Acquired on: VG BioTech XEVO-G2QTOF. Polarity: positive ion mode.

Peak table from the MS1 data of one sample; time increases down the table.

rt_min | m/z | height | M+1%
1.68 | 158.117 | 2.2e2 | -
1.68 | 277.035 | 1.6e2 | -
1.68 | 175.019 | 1.3e2 | -
1.68 | 118.942 | 1.2e2 | -
1.68 | 393.980 | 2.9e2 | -
1.68 | 287.975 | 2.2e2 | -
1.68 | 110.008 | 1.6e2 | -
1.68 | 127.039 | 1.6e2 | -
1.68 | 113.960 | 1.5e2 | -
1.69 | 183.084 | 1.4e2 | -
1.69 | 190.075 | 2.4e2 | -
1.69 | 84.044 | 1.3e2 | -
1.69 | 287.983 | 1.2e2 | -
1.72 | 190.069 | 3.8e2 | -
1.72 | 130.964 | 2.3e2 | -
1.72 | 202.945 | 1.6e2 | -
1.72 | 381.082 | 1.3e2 | -
1.72 | 102.025 | 1.2e2 | -
1.73 | 228.024 | 1.6e2 | -
1.73 | 182.983 | 1.1e2 | -
1.74 | 251.141 | 2.3e2 | -
1.74 | 291.949 | 2.0e2 | -
1.74 | 128.953 | 3.5e2 | -
1.74 | 113.963 | 2.5e2 | -
1.74 | 332.128 | 2.2e2 | -
1.74 | 213.976 | 1.6e2 | -
1.75 | 277.071 | 1.6e2 | -
1.75 | 289.973 | 2.0e2 | -
1.75 | 189.953 | 1.8e2 | -
1.75 | 335.940 | 1.3e2 | -
1.76 | 229.153 | 1.7e2 | -
1.77 | 175.086 | 3.5e2 | -
1.77 | 183.079 | 3.2e2 | -
1.77 | 157.014 | 3.1e2 | -
1.77 | 147.045 | 1.7e2 | -
1.77 | 319.987 | 1.6e2 | -
1.78 | 166.071 | 2.4e2 | -
1.78 | 111.003 | 2.0e2 | -
1.78 | 242.064 | 1.6e2 | -
1.78 | 245.984 | 1.5e2 | -
1.79 | 241.154 | 3.7e2 | -
1.79 | 123.041 | 1.9e2 | -
1.79 | 355.070 | 1.2e2 | -
1.80 | 242.139 | 1.6e2 | -
1.80 | 156.105 | 1.3e2 | -
1.81 | 103.038 | 1.5e2 | -
1.81 | 275.564 | 1.4e2 | -
1.81 | 163.040 | 1.3e2 | -
1.81 | 143.125 | 1.2e2 | -
1.81 | 157.011 | 2.6e2 | -
1.81 | 171.993 | 1.3e2 | -
1.82 | 318.118 | 2.1e2 | -
1.82 | 484.121 | 1.8e2 | -
1.83 | 182.986 | 2.3e2 | -
1.86 | 111.006 | 1.6e2 | -
1.87 | 176.037 | 2.3e2 | -
1.87 | 136.064 | 1.9e2 | -
1.87 | 202.946 | 1.7e2 | -
1.87 | 258.148 | 1.2e2 | -
1.88 | 184.985 | 2.2e2 | -
1.88 | 237.090 | 2.2e2 | -
1.88 | 184.134 | 2.4e2 | -
1.88 | 154.967 | 1.8e2 | -
1.88 | 186.954 | 1.5e2 | -
1.89 | 269.146 | 3.7e2 | -
1.89 | 147.033 | 2.3e2 | -
1.89 | 153.127 | 1.3e2 | -
1.90 | 114.971 | 1.4e2 | -
1.90 | 125.063 | 1.2e2 | -
1.91 | 308.085 | 2.6e2 | -
1.91 | 405.099 | 1.7e2 | -
1.91 | 261.142 | 1.3e2 | -
1.91 | 143.126 | 1.7e2 | -
1.91 | 242.982 | 1.4e2 | -
1.91 | 176.034 | 1.2e2 | -
1.92 | 139.006 | 3.3e2 | -
1.92 | 110.018 | 2.5e2 | -
1.92 | 120.081 | 1.9e2 | -
1.92 | 305.171 | 1.3e2 | -
1.92 | 171.064 | 2.2e2 | -
1.92 | 198.152 | 1.7e2 | -
1.93 | 259.081 | 1.6e2 | -
1.93 | 182.983 | 1.3e2 | -
1.93 | 175.024 | 1.1e2 | -
1.93 | 201.160 | 2.3e2 | -
1.93 | 259.072 | 1.6e2 | -
1.93 | 341.141 | 1.5e2 | -
1.93 | 249.123 | 1.3e2 | -
1.94 | 201.956 | 1.8e2 | -
1.94 | 151.036 | 1.4e2 | -
1.94 | 182.989 | 1.1e2 | -
1.95 | 125.063 | 1.7e2 | -
1.95 | 244.155 | 1.2e2 | -
1.95 | 171.031 | 1.1e2 | -
1.95 | 198.145 | 1.5e2 | -
1.95 | 264.121 | 1.4e2 | -
1.96 | 242.985 | 1.4e2 | -
1.96 | 308.087 | 2.1e2 | -
1.96 | 477.122 | 2.1e2 | 36
1.96 | 605.236 | 2.0e2 | -
1.96 | 158.000 | 1.3e2 | -
1.97 | 474.112 | 1.6e2 | -
1.97 | 265.156 | 1.4e2 | -
1.97 | 200.168 | 2.5e2 | -
1.97 | 121.065 | 2.4e2 | -
1.97 | 116.053 | 1.8e2 | -
1.97 | 244.150 | 1.1e2 | -
1.97 | 307.088 | 2.1e2 | -
1.97 | 182.985 | 1.8e2 | -
1.97 | 249.122 | 1.7e2 | -
1.97 | 156.966 | 1.5e2 | -
1.98 | 139.004 | 2.9e2 | -
1.98 | 326.143 | 2.5e2 | -
1.98 | 169.979 | 1.2e2 | -
1.98 | 110.018 | 1.1e2 | -
1.99 | 201.954 | 1.9e2 | -
1.99 | 123.045 | 1.4e2 | -
1.99 | 154.990 | 1.2e2 | -
1.99 | 355.101 | 1.2e2 | -
1.99 | 307.084 | 2.3e2 | -
1.99 | 259.077 | 2.3e2 | -
1.99 | 147.026 | 2.1e2 | -
1.99 | 138.091 | 1.3e2 | -
1.99 | 291.086 | 3.0e2 | -
1.99 | 186.957 | 2.7e2 | -
1.99 | 111.020 | 2.6e2 | -
1.99 | 292.051 | 1.5e2 | -
1.99 | 151.034 | 1.5e2 | -
1.99 | 287.978 | 1.2e2 | -
1.99 | 171.993 | 2.2e2 | -
1.99 | 308.090 | 2.2e2 | -
1.99 | 125.061 | 1.6e2 | -
1.99 | 199.991 | 1.5e2 | -
1.99 | 410.155 | 1.3e2 | -
1.99 | 308.192 | 1.2e2 | -
2.00 | 202.950 | 4.0e2 | -
2.00 | 141.959 | 3.8e2 | -
2.00 | 175.089 | 3.1e2 | -
2.00 | 605.226 | 2.6e2 | -
2.00 | 169.976 | 2.2e2 | -
2.00 | 96.961 | 1.5e2 | -
2.00 | 110.020 | 2.0e2 | -
2.00 | 184.985 | 1.7e2 | -
2.00 | 158.003 | 1.3e2 | -
2.00 | 474.103 | 1.3e2 | -
2.00 | 114.056 | 1.2e2 | -
2.00 | 157.015 | 2.1e2 | -
2.00 | 186.951 | 1.8e2 | -
2.03 | 128.950 | 3.7e2 | -
2.03 | 120.078 | 2.6e2 | -
2.03 | 292.046 | 2.1e2 | -
2.03 | 127.037 | 1.6e2 | -
2.03 | 152.079 | 3.3e2 | -
2.03 | 171.995 | 1.5e2 | -
2.03 | 169.102 | 1.5e2 | -
2.03 | 481.113 | 1.4e2 | -
2.04 | 182.988 | 2.5e2 | -
2.04 | 310.060 | 1.6e2 | -
2.04 | 153.040 | 1.5e2 | -
2.04 | 182.079 | 1.2e2 | -
2.05 | 202.946 | 1.7e2 | -
2.05 | 172.056 | 2.4e2 | -
2.06 | 111.015 | 1.4e2 | -
2.06 | 291.083 | 1.3e2 | -
2.06 | 127.040 | 1.1e2 | -
2.06 | 538.122 | 3.5e2 | -
2.06 | 308.080 | 1.4e2 | -
2.06 | 306.091 | 1.1e2 | -
2.07 | 147.028 | 1.8e2 | -
2.07 | 125.064 | 1.6e2 | -
2.07 | 310.191 | 1.2e2 | -
2.07 | 286.145 | 1.5e2 | -
2.07 | 242.981 | 1.1e2 | -
2.07 | 184.980 | 2.0e2 | -
2.07 | 145.049 | 1.4e2 | -
2.07 | 249.128 | 1.3e2 | -
2.08 | 606.231 | 3.5e2 | -
2.08 | 120.081 | 3.1e2 | -
2.08 | 292.050 | 2.0e2 | -
2.08 | 271.068 | 2.1e2 | -
2.08 | 306.102 | 1.1e2 | -
2.09 | 128.950 | 3.7e2 | -
2.09 | 169.978 | 1.8e2 | -
2.09 | 249.124 | 1.3e2 | -
2.09 | 271.080 | 3.5e2 | -
2.09 | 113.963 | 2.3e2 | -
2.09 | 169.975 | 2.0e2 | -
2.09 | 209.045 | 1.9e2 | -
2.09 | 292.044 | 1.4e2 | -
2.10 | 171.991 | 2.4e2 | -
2.10 | 154.990 | 1.4e2 | -
2.10 | 438.176 | 1.3e2 | -
2.10 | 151.037 | 1.2e2 | -
2.10 | 199.990 | 1.1e2 | -
2.10 | 181.062 | 2.6e2 | -
2.10 | 539.142 | 1.7e2 | -
2.10 | 142.120 | 1.3e2 | -
2.10 | 307.085 | 1.2e2 | -
2.11 | 181.068 | 2.2e2 | -
2.11 | 281.109 | 1.4e2 | -
2.11 | 186.951 | 1.6e2 | -
2.12 | 199.985 | 1.5e2 | -
2.12 | 352.229 | 1.3e2 | -
2.12 | 217.542 | 1.1e2 | -
2.13 | 460.212 | 1.8e2 | -
2.13 | 426.027 | 1.9e2 | -
2.13 | 225.090 | 1.7e2 | -
2.13 | 202.954 | 1.7e2 | -
2.13 | 88.111 | 1.7e2 | -
2.13 | 157.011 | 1.3e2 | -
2.14 | 127.067 | 3.6e2 | -
2.14 | 150.071 | 2.3e2 | -
2.14 | 426.021 | 1.9e2 | -
2.14 | 418.172 | 1.6e2 | -
2.14 | 382.184 | 3.4e2 | -
2.14 | 356.107 | 2.7e2 | -
2.14 | 127.073 | 1.5e2 | -
2.14 | 287.139 | 1.1e2 | -
2.15 | 467.052 | 4.0e2 | -
2.15 | 184.983 | 1.6e2 | -
2.15 | 350.102 | 1.6e2 | -
2.15 | 395.088 | 1.4e2 | -
2.15 | 181.048 | 1.2e2 | -
2.15 | 132.101 | 1.1e2 | -
2.16 | 345.149 | 2.3e2 | -
2.16 | 467.042 | 2.0e2 | -
2.16 | 390.130 | 1.5e2 | -
2.16 | 460.222 | 1.5e2 | -
2.16 | 337.096 | 1.3e2 | -
2.16 | 130.050 | 1.1e2 | -
2.16 | 150.075 | 1.2e2 | -
2.19 | 139.038 | 3.1e2 | -
2.19 | 110.020 | 2.2e2 | -
2.19 | 356.098 | 2.1e2 | -
2.19 | 371.098 | 1.9e2 | -
2.20 | 113.964 | 1.4e2 | -
2.21 | 148.057 | 2.9e2 | -
2.21 | 125.065 | 1.7e2 | -
2.21 | 154.992 | 1.2e2 | -
2.21 | 247.129 | 2.0e2 | -
2.21 | 373.116 | 1.6e2 | -
2.21 | 202.955 | 1.5e2 | -
2.22 | 232.094 | 2.5e2 | -
2.23 | 178.048 | 1.3e2 | -
2.23 | 427.210 | 3.1e2 | -
2.23 | 356.021 | 1.4e2 | -
2.24 | 373.111 | 1.9e2 | -
2.24 | 113.962 | 1.8e2 | -
2.25 | 148.060 | 1.4e2 | -
2.25 | 169.973 | 3.2e2 | -
2.25 | 157.046 | 1.7e2 | -
2.26 | 192.066 | 3.4e2 | -
2.26 | 209.095 | 2.5e2 | -
2.27 | 103.054 | 3.8e2 | -
2.27 | 190.090 | 1.6e2 | -
2.27 | 276.053 | 1.2e2 | -
2.28 | 121.063 | 3.5e2 | -
2.28 | 138.092 | 2.8e2 | -
2.28 | 355.092 | 2.7e2 | -
2.29 | 542.229 | 2.2e2 | -
2.29 | 361.142 | 1.3e2 | -
2.29 | 234.110 | 1.2e2 | -
2.29 | 197.078 | 3.8e2 | -
2.30 | 156.963 | 2.1e2 | -
2.31 | 237.087 | 3.8e2 | -
2.31 | 171.990 | 1.9e2 | -
2.31 | 287.128 | 1.3e2 | -
2.34 | 158.075 | 2.7e2 | -
2.34 | 158.003 | 1.3e2 | -
2.34 | 182.079 | 1.7e2 | -
2.34 | 130.047 | 1.6e2 | -
2.34 | 589.245 | 2.7e2 | -
2.34 | 171.148 | 2.2e2 | -
2.34 | 171.993 | 2.0e2 | -
2.34 | 308.096 | 1.9e2 | -
2.35 | 110.018 | 3.0e2 | -
2.36 | 589.236 | 2.6e2 | -
2.36 | 141.961 | 2.4e2 | -
2.36 | 589.226 | 1.7e2 | -
2.36 | 130.050 | 1.6e2 | -
2.37 | 359.091 | 2.0e2 | -
2.37 | 113.963 | 1.8e2 | -
2.37 | 483.193 | 3.4e2 | -
2.37 | 186.955 | 3.2e2 | -
2.37 | 199.988 | 1.7e2 | -
2.37 | 202.951 | 3.4e2 | -
2.37 | 384.114 | 2.7e2 | -
2.37 | 385.128 | 1.7e2 | -
2.37 | 147.929 | 1.6e2 | -
2.37 | 157.054 | 1.5e2 | -
2.37 | 139.076 | 1.2e2 | -
2.38 | 331.078 | 1.7e2 | -
2.38 | 279.138 | 1.4e2 | -
2.38 | 157.012 | 1.2e2 | -
2.38 | 153.090 | 1.1e2 | -
2.38 | 130.968 | 3.2e2 | -
2.38 | 169.050 | 2.1e2 | -
2.38 | 385.115 | 1.7e2 | -
2.39 | 619.254 | 3.6e2 | -
2.39 | 308.091 | 2.4e2 | -
2.39 | 411.059 | 1.6e2 | -
2.39 | 331.071 | 1.2e2 | -
2.39 | 153.054 | 1.6e2 | -
2.39 | 371.072 | 1.3e2 | -
2.39 | 181.043 | 1.2e2 | -
2.40 | 193.070 | 3.0e2 | 21
2.40 | 258.072 | 2.8e2 | -
2.40 | 181.048 | 2.0e2 | -
2.40 | 139.035 | 1.5e2 | -
2.40 | 111.043 | 1.3e2 | -
2.40 | 157.045 | 1.2e2 | -
2.41 | 139.038 | 2.4e2 | -
2.41 | 175.059 | 2.3e2 | -
2.41 | 171.067 | 2.2e2 | -
2.41 | 374.114 | 1.5e2 | -
2.42 | 184.097 | 2.7e2 | -
2.42 | 154.990 | 1.5e2 | -
2.42 | 709.189 | 1.4e2 | -
2.42 | 283.128 | 1.2e2 | -
2.43 | 299.131 | 2.3e2 | -
2.43 | 115.085 | 1.8e2 | -
2.43 | 141.958 | 2.8e2 | -
2.43 | 467.053 | 1.8e2 | -
2.43 | 151.037 | 1.5e2 | -
2.43 | 411.065 | 1.1e2 | -
2.44 | 202.947 | 1.3e2 | -
2.45 | 171.992 | 2.1e2 | -
2.46 | 158.082 | 2.0e2 | -
2.46 | 727.208 | 1.7e2 | -
2.46 | 184.986 | 1.4e2 | -
2.46 | 153.049 | 1.2e2 | -
2.49 | 193.066 | 1.7e2 | -
2.49 | 129.020 | 1.9e2 | -
2.49 | 283.158 | 1.7e2 | -
2.50 | 218.115 | 3.1e2 | -
2.50 | 130.969 | 3.5e2 | -
2.50 | 219.055 | 1.3e2 | -
2.50 | 762.285 | 1.2e2 | -
2.51 | 147.044 | 2.4e2 | -
2.51 | 139.002 | 1.4e2 | -
2.51 | 157.012 | 1.1e2 | -
2.51 | 171.995 | 2.7e2 | -
2.51 | 111.983 | 1.5e2 | -
2.51 | 220.112 | 1.2e2 | -
2.52 | 182.985 | 2.2e2 | -
2.52 | 169.971 | 1.6e2 | -
2.52 | 207.047 | 1.1e2 | -
2.53 | 110.020 | 2.8e2 | -
2.53 | 130.050 | 1.6e2 | -
2.53 | 129.016 | 1.6e2 | -
2.53 | 149.930 | 1.3e2 | -
2.53 | 387.200 | 1.2e2 | -
2.54 | 120.079 | 1.6e2 | -
2.54 | 207.051 | 2.0e2 | -
2.55 | 112.016 | 1.7e2 | -
2.55 | 139.043 | 1.3e2 | -
2.55 | 163.032 | 1.2e2 | -
2.55 | 137.057 | 3.2e2 | -
2.55 | 202.955 | 2.8e2 | -
2.55 | 115.076 | 1.2e2 | -
2.56 | 153.054 | 3.0e2 | -
2.56 | 413.083 | 2.0e2 | -
2.56 | 177.056 | 2.9e2 | -
2.57 | 195.063 | 3.9e2 | -
2.57 | 135.099 | 2.5e2 | -
2.57 | 484.203 | 2.1e2 | -
2.57 | 252.138 | 1.2e2 | -
2.57 | 115.073 | 1.1e2 | -
2.57 | 308.091 | 1.9e2 | -
2.57 | 129.020 | 1.8e2 | -
2.57 | 122.095 | 1.7e2 | -
2.57 | 413.092 | 1.5e2 | -
2.57 | 258.139 | 1.3e2 | -
2.57 | 147.929 | 1.1e2 | -
2.57 | 139.038 | 3.9e2 | -
2.57 | 128.950 | 3.4e2 | -
2.57 | 182.982 | 2.3e2 | -
2.57 | 432.187 | 1.3e2 | -
2.57 | 127.076 | 1.2e2 | -
2.58 | 335.102 | 4.0e2 | -
2.58 | 335.119 | 3.3e2 | -
2.58 | 110.019 | 2.6e2 | -
2.58 | 148.059 | 1.4e2 | -
2.58 | 105.070 | 2.2e2 | -
2.58 | 792.297 | 1.7e2 | -
2.58 | 168.062 | 3.5e2 | -
2.58 | 151.038 | 1.2e2 | -
2.59 | 169.980 | 1.9e2 | -
2.59 | 179.030 | 1.2e2 | -
2.59 | 186.956 | 3.9e2 | -
2.59 | 129.017 | 2.5e2 | -
2.59 | 484.213 | 1.8e2 | -
2.59 | 113.060 | 1.4e2 | -
2.59 | 519.155 | 1.1e2 | -
2.59 | 499.144 | 1.1e2 | -
2.59 | 130.049 | 1.7e2 | -
2.59 | 267.165 | 1.3e2 | -
2.60 | 111.019 | 2.8e2 | -
2.60 | 792.273 | 1.5e2 | -
2.60 | 171.989 | 1.5e2 | -
